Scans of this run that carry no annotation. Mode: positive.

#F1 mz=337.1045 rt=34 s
119.0870 <64> 147.1161 <67> 153.0395 <64> 160.0796 <109> 163.1417 <64> 167.0127 <84> 181.0096 <92> 181.9985 <67> 192.9116 <75> 212.0145 <78> 215.0167 <75> 221.9415 <92> 223.0453 <103> 228.9711 <61> 237.9902 <75> 283.0693 <81> 291.0629 <179> 309.0818 <78> 319.2980 <78> 321.0015 <78> 335.0815 <64> 337.1071 <999>

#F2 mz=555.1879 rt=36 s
203.0538 <119> 289.0903 <999> 290.0912 <134>

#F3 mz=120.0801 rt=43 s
91.0557 <56> 93.0565 <54> 96.9969 <112> 103.0542 <156> 120.0809 <999>

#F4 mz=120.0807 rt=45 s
78.9800 <53> 120.0804 <999>

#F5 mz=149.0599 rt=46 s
76.9522 <98> 105.0279 <79> 105.9614 <101> 120.0219 <45> 123.0830 <83> 130.0097 <135> 149.0583 <999>

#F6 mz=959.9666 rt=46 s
210.0529 <91> 313.0491 <84> 358.9430 <65> 404.3350 <65> 503.9475 <99> 525.4133 <144> 531.8289 <84> 563.3362 <68> 585.9093 <68> 617.8841 <84> 669.4988 <95> 677.9813 <129> 692.4936 <68> 757.5079 <103> 768.9304 <76> 790.0108 <125> 798.6093 <80> 825.3870 <87> 846.8582 <76> 894.8737 <65> 921.9844 <289> 959.9606 <999>

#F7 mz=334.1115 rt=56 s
121.0168 <49> 149.0603 <999> 150.0613 <173> 152.0146 <44> 154.1264 <44> 155.0336 <174> 171.0571 <52> 196.9263 <60> 287.1013 <49> 298.0647 <41> 310.9970 <55> 315.1226 <55> 322.9040 <44>

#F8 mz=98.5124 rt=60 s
78.0007 <134> 86.0051 <134> 87.0053 <999> 87.0905 <158> 96.0090 <593> 96.0298 <134> 97.0088 <167>

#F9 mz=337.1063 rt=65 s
119.0876 <32> 137.0273 <24> 147.0482 <40> 148.0447 <41> 154.9885 <25> 156.0367 <37> 164.9434 <24> 174.0140 <24> 177.0020 <24> 178.0194 <38> 180.9994 <25> 203.9700 <24> 236.0069 <44> 251.0227 <23> 261.0879 <36> 267.1243 <34> 279.0842 <34> 299.0908 <29> 312.8705 <54> 334.0733 <25> 335.1346 <31> 337.1039 <999>

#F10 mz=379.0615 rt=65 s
122.0277 <160> 122.0934 <154> 137.0594 <130> 144.9571 <130> 147.0415 <242> 149.0621 <166> 151.0382 <219> 162.0260 <231> 189.0059 <130> 205.0339 <118> 215.0268 <154> 220.0065 <142> 233.0231 <999> 234.0806 <171> 255.0672 <130> 257.0281 <130> 260.9651 <124> 268.9908 <171> 275.0161 <177> 288.9954 <136> 294.9718 <142> 313.1372 <148>

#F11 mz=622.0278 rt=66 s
120.0015 <41> 149.0552 <54> 186.9663 <54> 193.9659 <51> 212.9152 <41> 227.9592 <44> 248.9079 <49> 267.9371 <66> 268.9116 <44> 269.9333 <43> 289.9434 <43> 290.9880 <43> 331.9573 <43> 352.9456 <56> 395.9602 <62> 414.9078 <46> 475.8564 <61> 475.9865 <126> 539.9968 <84> 556.5272 <51> 568.1214 <46> 622.0261 <999>

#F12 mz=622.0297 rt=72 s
174.0264 <39> 211.9296 <39> 254.9320 <37> 270.9252 <72> 285.9504 <37> 294.1343 <43> 351.9287 <37> 393.9753 <46> 436.1717 <62> 437.0949 <46> 444.7457 <50> 477.0217 <43> 477.9932 <114> 478.9631 <52> 522.1454 <37> 534.5507 <39> 540.0068 <139> 546.9044 <42> 558.0121 <43> 602.0174 <40> 620.1966 <39> 622.0313 <999>

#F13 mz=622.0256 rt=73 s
181.0929 <43> 195.0314 <45> 212.9888 <37> 217.0210 <40> 243.9439 <101> 245.9333 <50> 246.9838 <42> 270.0194 <57> 275.0134 <39> 311.9486 <74> 323.1013 <37> 371.9655 <39> 477.9823 <88> 523.5245 <53> 536.0245 <37> 540.0080 <116> 540.9868 <39> 552.4929 <45> 579.1141 <50> 618.5274 <56> 619.2026 <50> 622.0315 <999>

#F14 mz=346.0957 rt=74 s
115.0413 <85> 116.0700 <82> 122.0275 <173> 131.0502 <117> 140.0455 <180> 145.9261 <76> 146.0326 <79> 151.0393 <101> 152.0436 <98> 155.0666 <107> 171.0701 <72> 183.0681 <372> 187.0496 <76> 191.1052 <76> 213.0531 <82> 225.0790 <999> 226.0780 <117> 243.0501 <72> 252.9962 <142> 296.1386 <88> 299.1989 <91> 313.1028 <135>

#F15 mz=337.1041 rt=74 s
122.0220 <31> 127.0459 <31> 137.0572 <32> 145.1050 <35> 147.0415 <180> 155.0648 <32> 156.0789 <46> 197.0428 <32> 197.0793 <41> 199.1952 <52> 208.9811 <34> 212.0816 <39> 224.9921 <38> 240.9938 <38> 259.0989 <49> 283.1525 <38> 293.1620 <39> 305.1556 <36> 321.2407 <36> 335.0857 <34> 335.1342 <45> 337.1010 <999>

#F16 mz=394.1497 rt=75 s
120.0801 <43> 147.0418 <44> 151.0307 <52> 171.0681 <124> 184.0815 <55> 185.0891 <48> 189.0801 <246> 201.1162 <47> 203.0371 <71> 232.0968 <999> 233.0984 <54> 234.1152 <142> 359.2019 <49> 385.1986 <44> 392.1183 <43> 394.1549 <622>

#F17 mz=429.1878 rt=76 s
107.1352 <45> 120.0809 <499> 121.0830 <96> 138.0923 <53> 145.0582 <51> 147.0441 <125> 175.0813 <73> 176.0117 <46> 200.1040 <48> 204.0472 <48> 229.0814 <46> 232.0984 <298> 233.1025 <72> 243.0805 <46> 249.1255 <471> 250.1121 <74> 267.0920 <49> 267.1326 <999> 268.1344 <80> 295.0377 <55> 377.9618 <52> 429.1862 <596>

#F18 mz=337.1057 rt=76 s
81.0349 <53> 119.0473 <50> 145.0597 <57> 147.0444 <264> 147.1156 <50> 155.0684 <53> 160.0432 <41> 162.9779 <46> 168.0708 <55> 169.0627 <48> 178.0491 <43> 187.9975 <44> 192.0903 <62> 195.0539 <41> 205.0562 <57> 209.0844 <48> 215.0971 <98> 219.1361 <46> 249.0446 <43> 260.1971 <55> 315.1106 <50> 337.1026 <999>

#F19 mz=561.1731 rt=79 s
118.0664 <61> 119.0512 <49> 144.0748 <45> 145.0839 <45> 146.0600 <142> 147.0455 <119> 188.0709 <645> 189.0697 <60> 205.0974 <999> 206.1014 <114> 259.1081 <42>

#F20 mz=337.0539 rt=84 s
101.0738 <42> 119.0492 <65> 147.0443 <999> 176.0382 <44> 187.0189 <44> 197.0109 <42> 234.1233 <40> 244.0143 <50> 290.1225 <40> 292.0576 <50> 301.0830 <40> 335.1116 <87> 337.0529 <973>

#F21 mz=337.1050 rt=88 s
88.0398 <63> 109.0915 <47> 119.0471 <45> 147.0411 <129> 166.9529 <43> 180.0358 <39> 184.0990 <63> 205.0291 <45> 212.0286 <72> 224.8905 <43> 233.0464 <57> 233.0813 <45> 245.0298 <41> 261.0832 <61> 277.1260 <41> 311.0942 <43> 316.0926 <47> 317.1118 <41> 318.1927 <39> 320.0927 <39> 335.1219 <65> 337.1028 <999>

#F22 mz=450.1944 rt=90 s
97.0273 <482> 109.1014 <204> 120.0892 <234> 121.0289 <179> 147.0427 <259> 153.0923 <224> 161.1333 <557> 167.0698 <318> 207.1744 <184> 208.1828 <194> 214.0521 <283> 230.1182 <234> 235.1711 <935> 236.1757 <219> 237.1836 <184> 243.0459 <249> 253.1796 <999> 270.1461 <199> 288.0492 <253> 415.1982 <189> 448.1931 <661> 450.1908 <278>

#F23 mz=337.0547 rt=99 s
99.0443 <68> 105.0324 <71> 121.0987 <57> 131.0009 <65> 145.0709 <91> 147.0429 <102> 149.0128 <62> 175.0396 <65> 186.0745 <113> 200.1861 <71> 208.0851 <59> 210.0872 <65> 253.1178 <62> 261.0304 <62> 298.3233 <88> 298.8225 <68> 300.9529 <74> 312.0226 <59> 317.2513 <68> 321.0920 <79> 335.1623 <76> 337.0541 <999>

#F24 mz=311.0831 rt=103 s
83.0500 <57> 143.0012 <83> 147.0644 <52> 169.0523 <52> 174.9875 <51> 177.0913 <56> 193.0500 <267> 203.0234 <98> 219.0187 <108> 224.0768 <64> 230.9998 <52> 237.0258 <255> 251.0880 <63> 257.0808 <59> 261.0527 <57> 266.9273 <54> 270.0514 <91> 279.0629 <999> 280.0689 <51> 283.0361 <64> 288.0706 <108> 309.1032 <64>

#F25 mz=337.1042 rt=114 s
119.0443 <79> 120.0794 <67> 141.0808 <96> 143.1142 <84> 147.0426 <218> 150.9719 <82> 152.0540 <82> 196.1087 <87> 202.1090 <70> 207.0680 <105> 209.1043 <73> 244.0337 <84> 250.1059 <125> 290.0879 <70> 291.0425 <82> 301.1188 <111> 302.0946 <70> 306.7563 <79> 309.0704 <102> 319.1151 <79> 334.9580 <67> 337.1055 <999>

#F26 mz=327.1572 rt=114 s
79.0559 <98> 147.0425 <110> 149.0613 <78> 198.9982 <159> 205.1143 <78> 210.0699 <92> 216.8684 <110> 223.1337 <133> 227.0728 <118> 235.0827 <75> 239.0728 <156> 243.1007 <118> 256.0743 <104> 259.1037 <130> 271.0963 <459> 285.1177 <289> 297.1111 <222> 303.0983 <101> 305.0466 <75> 306.0013 <81> 313.0978 <87> 327.1567 <999>

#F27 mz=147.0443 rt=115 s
77.0401 <50> 86.0351 <68> 91.0553 <97> 119.0524 <455> 130.0060 <104> 130.0489 <79> 147.0422 <999>

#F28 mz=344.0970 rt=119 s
105.0358 <106> 134.0600 <999> 135.0647 <114> 143.0877 <197> 145.0915 <90> 163.0734 <114> 164.1488 <90> 191.0018 <90> 198.0501 <138> 201.0960 <83> 205.0844 <208> 227.2352 <122> 229.0955 <90> 237.0306 <94> 269.1389 <102> 269.9982 <83> 286.0132 <118> 309.1718 <134> 321.0772 <106> 323.0924 <110> 325.7234 <94> 344.0953 <271>

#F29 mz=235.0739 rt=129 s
106.0377 <56> 118.0660 <99> 127.0314 <168> 147.0451 <89> 161.0290 <86> 170.0713 <73> 171.0601 <109> 175.0374 <59> 186.0823 <59> 186.1063 <185> 187.0423 <69> 187.8129 <66> 189.0092 <102> 191.0378 <56> 193.0562 <59> 198.0578 <56> 203.0711 <999> 217.0214 <59> 227.0599 <66> 227.9702 <56> 230.0977 <201> 235.0750 <142>

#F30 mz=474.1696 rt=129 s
125.0160 <91> 126.0222 <155> 127.0338 <186> 171.0180 <73> 175.0405 <75> 177.0538 <179> 185.0983 <681> 186.1049 <250> 203.0712 <361> 204.0743 <180> 209.0799 <257> 210.0840 <68> 223.0616 <100> 229.0857 <91> 245.0791 <116> 371.1234 <79> 430.1795 <778> 431.1074 <70> 431.1857 <236> 432.1740 <80> 472.1481 <73> 474.1698 <999>

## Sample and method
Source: Citrus sinensis
Acquired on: maXis 4G
Study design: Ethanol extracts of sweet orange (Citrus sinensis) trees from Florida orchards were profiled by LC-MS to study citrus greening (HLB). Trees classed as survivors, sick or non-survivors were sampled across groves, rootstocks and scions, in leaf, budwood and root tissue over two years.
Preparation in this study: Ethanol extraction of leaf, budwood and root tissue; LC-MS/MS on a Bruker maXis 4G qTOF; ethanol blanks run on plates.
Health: Sick
Material: Roots
Strain: Valencia scion
Disease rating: 4
Setting: orchard grove
Genotype: rootstock Swingle
Extract: ethanol
Study: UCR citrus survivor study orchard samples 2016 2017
